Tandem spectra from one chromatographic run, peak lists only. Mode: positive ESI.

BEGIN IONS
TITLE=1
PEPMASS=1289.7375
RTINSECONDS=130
480.2775 100
481.2802 30
462.2662 28
498.2870 24
1031.5881 19
1032.5924 15
482.2774 11
516.2984 9
126.0213 8
463.2696 8
499.2891 7
1033.5951 7
355.2614 4
337.2526 4
END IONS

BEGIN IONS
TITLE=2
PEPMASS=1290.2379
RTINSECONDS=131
480.2762 100
462.2674 35
481.2794 32
498.2852 28
496.2712 21
516.2960 20
126.0215 15
1031.5880 13
482.2778 13
463.2751 11
497.2754 10
1032.5905 10
478.2622 10
514.2800 8
499.2889 8
160.0398 8
337.2521 7
1030.5775 6
463.2374 5
173.1366 5
215.1789 4
536.2549 4
END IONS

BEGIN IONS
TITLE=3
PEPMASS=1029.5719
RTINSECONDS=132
496.2713 100
478.2595 66
462.2673 36
497.2744 30
480.2746 27
126.0219 27
479.2672 21
514.2809 19
353.2472 18
512.2649 16
460.2498 12
498.2778 12
481.2769 12
513.2604 11
464.2792 10
335.2374 9
476.2551 8
499.2820 8
371.2557 8
229.1626 6
515.2825 6
128.0189 6
END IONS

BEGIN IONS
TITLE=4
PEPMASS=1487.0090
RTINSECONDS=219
496.3394 100
991.6708 40
497.3426 30
992.6744 21
184.0743 14
104.1056 10
993.6754 7
498.3443 6
478.3296 6
599.4323 3
510.3589 3
END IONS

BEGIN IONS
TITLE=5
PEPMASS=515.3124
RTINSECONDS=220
459.2478 100
104.1064 42
313.2737 32
146.9819 26
460.2504 15
478.3269 7
184.0742 6
314.2786 5
216.9796 4
415.2207 4
86.0949 3
END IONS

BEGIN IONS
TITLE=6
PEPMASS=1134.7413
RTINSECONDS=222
496.3381 100
184.0738 37
497.3424 26
104.1069 17
518.3222 6
544.3373 5
185.0777 4
498.3412 4
479.3297 4
478.3296 4
105.1095 3
END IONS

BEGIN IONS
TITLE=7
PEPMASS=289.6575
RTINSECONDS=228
184.0729 100
104.1077 45
124.9984 43
167.0240 34
162.9476 30
190.9599 28
192.9572 25
198.9708 24
112.9900 22
180.9581 22
198.1129 22
244.0232 19
149.0150 18
216.9816 18
154.9367 18
102.0898 18
163.0209 15
240.1034 15
161.0110 15
98.9849 14
231.9295 14
246.9864 14
END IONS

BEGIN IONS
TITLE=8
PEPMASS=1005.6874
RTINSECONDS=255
184.0742 100
524.3690 65
525.3738 24
526.2843 17
341.3020 9
526.3831 5
547.3506 5
104.1071 5
506.3645 5
524.2548 4
482.3224 4
185.0783 4
342.3055 4
487.2798 4
522.3566 4
186.0809 4
546.3522 4
504.3065 3
END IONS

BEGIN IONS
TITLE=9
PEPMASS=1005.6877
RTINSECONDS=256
524.3698 100
184.0743 63
525.3729 39
104.1068 19
341.3026 14
526.3747 10
526.2898 9
465.3424 7
526.2507 7
185.0796 6
546.3530 6
484.3289 5
487.2800 5
576.6683 5
126.0066 5
506.3543 5
956.4237 5
153.1013 5
313.1479 5
601.2610 5
518.3254 4
623.0474 4
END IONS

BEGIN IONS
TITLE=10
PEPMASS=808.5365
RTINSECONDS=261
487.2797 100
546.3508 69
104.1070 56
547.3539 29
488.2827 23
184.0726 14
105.1113 8
489.2836 7
548.3582 7
146.9817 6
543.3561 5
524.3642 5
506.3612 5
543.8365 4
86.0951 4
373.1877 4
805.4880 4
341.3138 4
546.2323 4
549.3502 4
538.3885 3
488.2203 3
END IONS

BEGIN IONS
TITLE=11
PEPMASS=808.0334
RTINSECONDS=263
546.3512 100
487.2781 76
104.1069 49
488.2820 34
547.3524 29
146.9816 17
489.2861 12
184.0735 9
548.3538 7
805.5248 5
524.3735 5
805.0398 5
341.2978 5
546.2589 5
543.8354 5
311.2902 5
543.3380 4
605.5613 4
184.0389 4
146.9631 4
86.0968 3
627.5117 3
END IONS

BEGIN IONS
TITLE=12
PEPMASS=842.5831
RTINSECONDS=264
546.3508 100
487.2799 99
104.1055 69
488.2819 37
547.3558 32
146.9845 13
489.2871 11
548.3620 7
105.1116 7
342.3093 7
298.0339 5
86.0950 5
104.0680 5
546.4365 5
548.4930 5
162.1181 5
164.9950 5
171.1218 5
487.3699 5
492.9147 5
519.3487 5
527.3026 5
END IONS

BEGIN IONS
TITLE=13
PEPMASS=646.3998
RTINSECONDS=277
469.3641 100
470.3674 35
199.0207 13
646.3989 8
471.3679 4
468.3568 4
181.0149 3
END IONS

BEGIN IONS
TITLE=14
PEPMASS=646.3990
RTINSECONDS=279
469.3646 100
470.3667 37
199.0223 12
646.4024 7
471.3730 7
165.0919 4
181.0105 3
END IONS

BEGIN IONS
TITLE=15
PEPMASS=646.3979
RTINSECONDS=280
469.3640 100
470.3665 40
199.0218 13
471.3719 9
646.3999 8
184.0717 6
165.0916 6
181.0134 5
628.3841 4
468.3567 3
163.1511 3
627.3842 3
644.0108 3
END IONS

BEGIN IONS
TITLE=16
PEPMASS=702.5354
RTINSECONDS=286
184.0735 100
133.0856 29
503.3062 21
177.1116 20
561.5241 17
459.2697 12
217.1233 11
348.1850 11
124.9996 10
258.0826 10
109.0986 10
184.8159 9
214.1086 9
131.0728 9
165.1290 9
185.0836 8
419.2237 8
221.1360 8
474.2686 8
163.9565 8
175.0543 8
195.1279 8
END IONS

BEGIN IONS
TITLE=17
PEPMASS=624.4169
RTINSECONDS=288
622.0283 100
165.0915 35
540.0054 13
477.9893 5
455.9878 5
393.9688 4
558.0156 4
415.9729 3
475.9915 3
END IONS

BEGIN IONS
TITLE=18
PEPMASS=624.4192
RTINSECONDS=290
622.0281 100
165.0917 14
540.0050 13
477.9897 5
393.9693 5
558.0159 4
475.9938 4
END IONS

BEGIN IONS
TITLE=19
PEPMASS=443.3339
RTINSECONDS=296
443.3337 100
165.0920 15
184.0785 8
97.1047 6
176.9957 4
126.0558 4
264.2486 4
175.0280 4
365.2973 4
137.1034 4
166.0977 4
303.2685 4
184.8954 3
109.1024 3
262.8661 3
278.2220 3
183.1133 3
184.8753 2
END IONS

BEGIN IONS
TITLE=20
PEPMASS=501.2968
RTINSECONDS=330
501.2977 100
184.0758 5
354.9206 5
125.9887 5
200.9201 5
411.0480 5
81.0347 5
184.8908 5
323.2287 5
257.9962 4
185.0730 4
495.7156 3
END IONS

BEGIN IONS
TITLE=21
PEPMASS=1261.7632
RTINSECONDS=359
366.1398 100
204.0867 76
186.0758 46
367.1443 15
168.0656 12
205.0910 11
144.0642 10
368.1424 6
572.5300 6
187.0783 4
554.5103 4
573.5372 4
184.0757 4
187.0597 4
700.6044 4
138.0566 3
END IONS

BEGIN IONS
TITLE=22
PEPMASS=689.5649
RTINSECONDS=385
184.0741 100
186.0725 12
185.0742 11
278.1755 11
184.8385 10
326.2396 9
349.2299 9
385.1498 9
687.4780 9
233.1819 9
END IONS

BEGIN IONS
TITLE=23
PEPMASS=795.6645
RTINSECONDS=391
409.3284 100
410.3318 25
184.0738 19
185.0777 3
203.1789 3
411.3321 3
630.5159 3
793.5533 3
END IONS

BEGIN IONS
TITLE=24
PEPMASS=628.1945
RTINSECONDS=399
355.0685 100
223.0645 78
299.0620 61
225.0426 44
356.0713 37
359.0271 36
285.0091 31
303.0222 29
167.0576 23
267.0002 21
371.0992 21
357.0648 21
373.0779 20
300.0628 19
281.0533 18
224.0634 17
429.0869 16
374.0850 16
372.1092 15
341.0210 15
361.0297 14
358.0736 14
END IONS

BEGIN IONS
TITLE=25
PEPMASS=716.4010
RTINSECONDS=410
119.0855 100
120.0892 16
303.1811 15
237.1001 14
133.0640 12
184.0737 12
129.0540 10
171.0469 9
699.3726 7
253.1252 7
171.0163 6
263.1141 5
221.1043 5
251.1098 5
169.0312 4
299.1178 4
700.3836 4
304.1786 4
197.0288 4
303.0261 4
189.0549 4
159.0470 4
END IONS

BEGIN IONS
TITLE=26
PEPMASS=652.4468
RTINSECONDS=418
435.2999 100
218.1543 93
436.3028 48
219.1582 18
264.2698 15
178.1234 6
282.2802 5
437.3113 5
265.2719 5
254.2422 5
284.2922 5
298.2130 4
95.0843 4
437.2576 4
109.0987 4
284.8200 4
331.2332 3
634.6184 3
196.9460 3
158.9693 3
253.2621 3
220.1642 3
END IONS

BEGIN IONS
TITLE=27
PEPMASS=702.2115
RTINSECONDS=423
355.0702 100
299.0613 61
223.0649 52
225.0452 42
359.0285 40
285.0116 36
356.0742 27
429.0894 27
371.1021 20
360.0289 18
357.0654 17
281.0519 16
266.9994 14
167.0576 13
341.0188 12
431.0891 12
373.0858 12
303.0212 11
361.0291 11
374.0835 11
184.0737 11
149.0448 10
END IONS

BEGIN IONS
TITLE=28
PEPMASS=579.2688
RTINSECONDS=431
164.9217 100
142.9397 37
184.9280 13
176.1602 12
257.1910 8
350.2841 8
387.3495 8
223.1805 7
365.3090 7
107.9701 7
189.1767 7
285.8201 7
576.3947 7
369.3484 6
166.9096 5
END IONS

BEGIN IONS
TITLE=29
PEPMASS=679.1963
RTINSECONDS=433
142.9388 100
264.8416 13
551.3355 10
90.9721 9
164.9193 9
369.3545 9
133.0983 9
187.0844 8
201.1658 8
175.1492 8
607.3779 8
184.0784 7
677.3846 7
162.1030 7
252.2715 7
160.9467 7
318.2001 6
END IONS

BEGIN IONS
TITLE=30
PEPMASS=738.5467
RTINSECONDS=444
738.5511 100
184.0723 12
115.0774 10
101.0951 9
232.9142 8
157.1241 8
206.8916 8
213.1045 8
736.4602 8
158.9528 7
219.1734 7
267.2645 7
233.1635 6
255.1619 6
672.6161 6
576.4714 5
164.9178 5
429.2869 5
END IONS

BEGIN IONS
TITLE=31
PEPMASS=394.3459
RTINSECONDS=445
394.3440 100
134.0962 18
282.2204 8
322.2552 7
132.9995 6
106.0706 5
163.1009 5
184.8891 5
337.1924 5
324.1840 4
134.0684 4
226.9656 4
152.1517 4
158.9668 4
135.0976 3
323.2541 3
END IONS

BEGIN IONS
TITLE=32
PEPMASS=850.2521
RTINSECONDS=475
355.0701 100
299.0629 63
371.0983 34
356.0738 33
359.0276 33
303.0195 20
225.0429 18
223.0623 18
341.0190 18
432.0762 17
285.0066 17
360.0296 16
445.1184 16
361.0272 16
429.0909 16
281.0539 15
373.0817 15
167.0545 14
300.0586 14
239.1032 14
297.0811 14
357.0694 13
END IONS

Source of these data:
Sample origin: Mus musculus
Mass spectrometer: impact
Study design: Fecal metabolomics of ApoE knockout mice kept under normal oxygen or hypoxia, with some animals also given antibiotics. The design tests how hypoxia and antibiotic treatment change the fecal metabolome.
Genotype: ApoE knockout
Material: feces
Dataset: ApoE-Knockout Mice Hypoxia Antibiotics
